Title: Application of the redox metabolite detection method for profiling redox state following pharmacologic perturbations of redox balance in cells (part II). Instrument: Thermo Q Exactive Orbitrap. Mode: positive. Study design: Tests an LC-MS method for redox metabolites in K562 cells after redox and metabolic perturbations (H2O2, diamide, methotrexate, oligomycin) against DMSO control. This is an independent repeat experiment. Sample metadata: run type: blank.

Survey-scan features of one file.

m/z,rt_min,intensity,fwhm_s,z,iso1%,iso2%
74.096,0.09,9.4e7,7,-,-,-
205.017,0.11,2.2e5,19,-,-,-
368.962,0.11,1.9e5,22,-,-,-
169.002,0.14,2.9e5,21,-,-,-
370.957,0.14,1.7e5,19,-,-,-
472.362,0.14,5.6e4,70,-,-,-
178.097,0.14,4.5e4,12,-,-,-
74.096,0.16,7.9e7,7,-,-,-
311.148,0.16,1.8e5,15,-,-,-
145.141,0.16,4.9e4,18,-,-,-
162.076,0.19,5.1e4,13,-,-,-
713.154,0.19,4.8e4,12,-,-,-
392.167,0.21,4.6e4,45,-,-,-
464.143,0.26,4.9e4,31,-,-,-
484.994,0.26,4.8e4,21,-,-,-
486.990,0.26,4.8e4,16,-,-,-
360.310,0.29,6.5e4,42,-,-,-
400.305,0.29,4.8e4,39,-,-,-
684.574,0.29,4.7e4,12,-,-,-
102.131,0.29,4.4e4,22,-,-,-
150.026,0.29,4.4e4,12,-,-,-
74.080,0.31,1.9e5,19,-,-,-
174.204,0.31,4.5e4,10,-,-,-
214.253,0.31,4.5e4,13,-,-,-
441.270,0.31,4.4e4,25,-,-,-
344.227,0.34,7.8e4,22,-,-,-
342.299,0.34,4.9e4,18,-,-,-
332.279,0.34,4.4e4,13,-,-,-
177.044,0.36,1.2e5,18,-,-,-
149.013,0.36,1.1e5,22,-,-,-
367.868,0.36,5.5e4,52,-,-,-
139.106,0.36,4.9e4,12,-,-,-
74.096,0.39,8.1e7,6,-,-,-
124.087,0.39,4.3e6,22,-,-,-
130.159,0.39,3.9e6,7,-,-,-
121.039,0.39,5.3e4,67,-,-,-
352.320,0.39,4.8e4,18,-,-,-
177.091,0.39,4.7e4,34,-,-,-
399.393,0.39,4.7e4,22,-,-,-
151.011,0.41,4.8e4,30,-,-,-
493.407,0.46,4.8e4,30,-,-,-
74.113,0.49,2.2e5,24,-,-,-
125.084,0.49,5.8e4,21,-,-,-
161.165,0.49,4.7e4,31,-,-,-
427.425,0.49,4.6e4,12,-,-,-
98.984,0.51,5.0e4,41,-,-,-
204.087,0.51,4.7e4,16,-,-,-
178.035,0.51,4.5e4,19,-,-,-
165.138,0.51,4.4e4,9,-,-,-
193.094,0.54,6.6e4,36,-,-,-
213.159,0.54,6.1e4,39,-,-,-
143.039,0.54,5.6e4,33,-,-,-
156.138,0.54,4.8e4,28,-,-,-
663.451,0.54,4.5e4,28,-,-,-
197.153,0.54,4.5e4,19,-,-,-
74.096,0.56,7.2e7,15,-,-,-
212.032,0.56,5.8e4,34,-,-,-
167.106,0.59,5.7e4,77,-,-,-
103.955,0.61,5.6e4,45,-,-,-
166.134,0.61,4.6e4,34,-,-,-
128.953,0.64,4.9e5,24,-,-,-
234.917,0.64,6.1e4,21,-,-,-
471.104,0.64,4.9e4,28,-,-,-
270.908,0.64,4.8e4,33,-,-,-
144.927,0.66,7.7e4,30,-,-,-
166.975,0.66,4.4e4,33,-,-,-
74.096,0.69,6.7e7,19,1,0,-
340.284,0.69,5.0e4,22,-,-,-
125.084,0.71,5.5e4,10,-,-,-
533.387,0.71,5.1e4,22,-,-,-
478.388,0.71,4.6e4,34,-,-,-
432.237,0.71,4.5e4,15,-,-,-
130.159,0.74,4.9e6,42,-,-,-
357.282,0.74,5.8e4,48,-,-,-
125.096,0.74,5.2e4,34,-,-,-
111.055,0.74,4.8e4,19,-,-,-
272.258,0.76,5.3e4,57,-,-,-
261.120,0.76,4.9e4,22,-,-,-
212.164,0.76,4.9e4,28,-,-,-
230.175,0.76,4.7e4,34,-,-,-
215.157,0.76,4.7e4,59,-,-,-
300.264,0.76,4.5e4,19,-,-,-
172.133,0.79,5.0e4,40,-,-,-
708.484,0.79,4.7e4,25,-,-,-
394.104,0.79,4.6e4,21,-,-,-
149.060,0.79,4.5e4,15,-,-,-
150.112,0.81,5.7e4,51,-,-,-
336.325,0.81,5.3e4,51,-,-,-
484.994,0.81,5.0e4,25,-,-,-
487.392,0.81,4.9e4,16,-,-,-
554.221,0.81,4.9e4,19,-,-,-
427.425,0.81,4.8e4,16,-,-,-
372.101,0.81,4.4e4,15,-,-,-
194.140,0.84,5.9e4,78,-,-,-
371.028,0.84,5.7e4,54,-,-,-
193.158,0.86,5.1e4,12,-,-,-
74.081,0.91,1.2e5,21,-,-,-
153.971,0.91,6.6e4,15,-,-,-
337.295,0.91,5.9e4,70,-,-,-
179.989,0.91,5.8e4,24,-,-,-
139.106,0.91,4.8e4,29,-,-,-
177.054,0.91,4.8e4,32,-,-,-
368.962,0.93,1.6e5,34,-,-,-
196.995,0.93,7.4e4,35,-,-,-
125.084,0.93,6.5e4,26,-,-,-
403.304,0.93,5.1e4,10,-,-,-
185.997,0.93,5.0e4,19,-,-,-
125.972,0.93,5.0e4,18,-,-,-
196.126,0.93,4.8e4,19,-,-,-
74.096,0.96,5.6e7,14,-,-,-
113.107,0.96,7.8e5,27,-,-,-
214.983,0.96,2.3e5,42,-,-,-
167.986,0.96,1.7e5,32,-,-,-
370.957,0.96,1.3e5,32,-,-,-
208.021,0.96,8.5e4,17,-,-,-
400.243,0.96,5.6e4,24,-,-,-
211.010,0.96,5.1e4,19,-,-,-
139.086,0.96,4.6e4,18,-,-,-
318.154,0.96,4.5e4,21,-,-,-
156.990,0.98,2.3e5,27,-,-,-
392.038,0.98,1.6e5,22,-,-,-
151.975,0.98,1.5e5,30,-,-,-
394.033,0.98,1.4e5,19,-,-,-
396.030,0.98,6.7e4,16,-,-,-
304.175,0.98,5.8e4,13,-,-,-
141.991,0.98,5.1e4,22,-,-,-
191.128,0.98,5.0e4,10,-,-,-
173.957,0.98,4.8e4,27,-,-,-
108.055,1.01,8.1e4,33,-,-,-
240.055,1.01,6.9e4,30,-,-,-
196.108,1.01,4.8e4,22,-,-,-
365.206,1.01,4.6e4,10,-,-,-
182.092,1.01,4.5e4,18,-,-,-
193.108,1.01,4.5e4,30,-,-,-
168.077,1.01,4.4e4,10,-,-,-
226.159,1.05,7.0e4,65,-,-,-
74.103,1.08,7.4e4,17,-,-,-
237.169,1.08,5.4e4,9,-,-,-
492.453,1.08,4.6e4,42,-,-,-
219.124,1.08,4.4e4,11,-,-,-
74.096,1.12,5.4e7,11,1,0,-
360.310,1.12,4.8e4,15,-,-,-
74.096,1.15,4.9e7,7,-,-,-
232.010,1.15,6.7e4,59,-,-,-
738.622,1.15,6.2e4,35,-,-,-
261.120,1.15,5.0e4,11,-,-,-
193.094,1.15,4.4e4,9,-,-,-
130.159,1.19,2.7e6,28,-,-,-
184.889,1.19,7.3e4,70,-,-,-
74.104,1.19,6.8e4,9,-,-,-
342.299,1.19,4.7e4,43,-,-,-
168.113,1.23,5.3e4,9,-,-,-
225.196,1.23,5.1e4,28,-,-,-
290.268,1.23,4.6e4,13,-,-,-
376.059,1.23,4.5e4,15,-,-,-
74.096,1.26,5.0e7,13,-,-,-
285.180,1.26,6.5e4,11,-,-,-
465.376,1.26,6.5e4,35,-,-,-
145.141,1.26,5.3e4,46,-,-,-
570.456,1.30,4.9e4,37,-,-,-
171.099,1.34,5.8e4,17,-,-,-
122.071,1.34,5.8e4,98,-,-,-
400.243,1.34,5.0e4,26,-,-,-
236.221,1.34,4.5e4,9,-,-,-
270.908,1.34,4.5e4,15,-,-,-
113.107,1.37,6.8e5,15,-,-,-
74.079,1.37,1.3e5,11,-,-,-
97.991,1.37,5.5e4,24,-,-,-
183.162,1.37,4.9e4,13,-,-,-
70.065,1.37,4.9e4,17,-,-,-
337.295,1.37,4.7e4,11,-,-,-
160.133,1.37,4.4e4,13,-,-,-
132.065,1.37,4.4e4,13,-,-,-
74.093,1.41,2.2e5,9,-,-,-
478.388,1.41,4.7e4,13,-,-,-
74.096,1.44,4.5e7,9,-,-,-
151.112,1.44,5.6e4,13,-,-,-
146.154,1.44,4.5e4,24,-,-,-
237.196,1.48,6.3e5,106,-,-,-
257.152,1.48,7.2e4,30,-,-,-
150.112,1.48,5.9e4,15,-,-,-
121.039,1.48,5.0e4,35,-,-,-
152.118,1.48,4.6e4,28,-,-,-
399.393,1.48,4.5e4,39,-,-,-
287.221,1.48,4.4e4,13,-,-,-
151.086,1.48,4.4e4,26,-,-,-
74.113,1.52,1.3e5,20,-,-,-
74.101,1.52,7.0e4,22,-,-,-
168.946,1.52,4.4e4,17,-,-,-
74.096,1.55,4.3e7,13,-,-,-
166.097,1.55,5.5e4,57,-,-,-
149.013,1.55,5.3e4,33,-,-,-
102.091,1.55,4.8e4,33,-,-,-
142.086,1.59,5.1e4,15,-,-,-
184.001,1.59,4.5e4,35,-,-,-
447.346,1.63,5.0e4,11,-,-,-
74.079,1.66,1.1e5,37,-,-,-
776.229,1.66,8.5e4,9,-,-,-
358.200,1.66,7.1e4,50,-,-,-
611.183,1.66,7.0e4,48,-,-,-
